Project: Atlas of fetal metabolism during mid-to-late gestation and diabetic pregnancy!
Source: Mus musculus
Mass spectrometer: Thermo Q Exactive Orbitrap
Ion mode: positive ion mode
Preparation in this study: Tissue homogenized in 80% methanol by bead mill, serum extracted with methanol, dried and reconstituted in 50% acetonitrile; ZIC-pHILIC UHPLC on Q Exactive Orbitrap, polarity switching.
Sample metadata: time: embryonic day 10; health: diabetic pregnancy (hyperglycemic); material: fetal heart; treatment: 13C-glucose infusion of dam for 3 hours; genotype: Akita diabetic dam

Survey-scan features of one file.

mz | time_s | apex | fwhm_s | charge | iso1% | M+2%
248.0880 | 548 | 1.9e4 | 17 | - | - | -
104.1370 | 548 | 1.9e4 | 30 | - | - | -
200.0196 | 548 | 1.9e4 | 23 | - | - | -
253.0090 | 548 | 1.5e4 | 17 | - | - | -
104.1136 | 548 | 1.4e4 | 23 | - | - | -
697.2174 | 548 | 1.3e4 | 17 | - | - | -
357.0563 | 548 | 1.1e4 | 13 | - | - | -
217.0826 | 548 | 9.3e3 | 23 | - | - | -
104.0432 | 548 | 8.3e3 | 49 | - | - | -
198.0978 | 551 | 2.5e5 | 17 | - | - | -
338.0865 | 551 | 1.3e5 | 33 | 1 | 11 | -
459.9035 | 551 | 9.1e4 | 14 | - | - | -
366.0817 | 551 | 3.6e4 | 27 | - | - | -
402.0571 | 551 | 3.1e4 | 17 | - | - | -
359.9626 | 551 | 2.2e4 | 17 | - | - | -
268.0492 | 551 | 2.2e4 | 14 | - | - | -
557.8808 | 551 | 1.6e4 | 14 | - | - | -
410.1234 | 551 | 1.4e4 | 13 | - | - | -
112.0512 | 551 | 1.2e4 | 37 | - | - | -
424.0399 | 551 | 9.3e3 | 40 | - | - | -
250.1808 | 551 | 7.4e3 | 44 | - | - | -
396.8617 | 551 | 7.3e3 | 23 | - | - | -
416.8613 | 555 | 9.7e4 | 20 | - | - | -
433.8880 | 555 | 8.3e4 | 20 | - | - | -
212.1772 | 555 | 5.8e4 | 82 | - | - | -
174.0402 | 555 | 4.4e4 | 17 | - | - | -
120.9667 | 555 | 3.1e4 | 37 | - | - | -
98.9850 | 555 | 2.7e4 | 17 | - | - | -
531.8654 | 555 | 2.7e4 | 17 | - | - | -
228.1237 | 555 | 2.5e4 | 164 | - | - | -
196.9617 | 555 | 2.4e4 | 13 | - | - | -
514.8384 | 555 | 2.1e4 | 20 | - | - | -
173.9861 | 555 | 2.0e4 | 17 | - | - | -
109.0291 | 555 | 1.9e4 | 13 | - | - | -
148.0972 | 555 | 1.6e4 | 79 | - | - | -
260.0537 | 555 | 1.6e4 | 20 | - | - | -
626.8169 | 555 | 1.6e4 | 20 | - | - | -
246.0372 | 555 | 1.4e4 | 27 | - | - | -
244.8808 | 555 | 1.3e4 | 13 | - | - | -
239.9255 | 555 | 1.3e4 | 13 | - | - | -
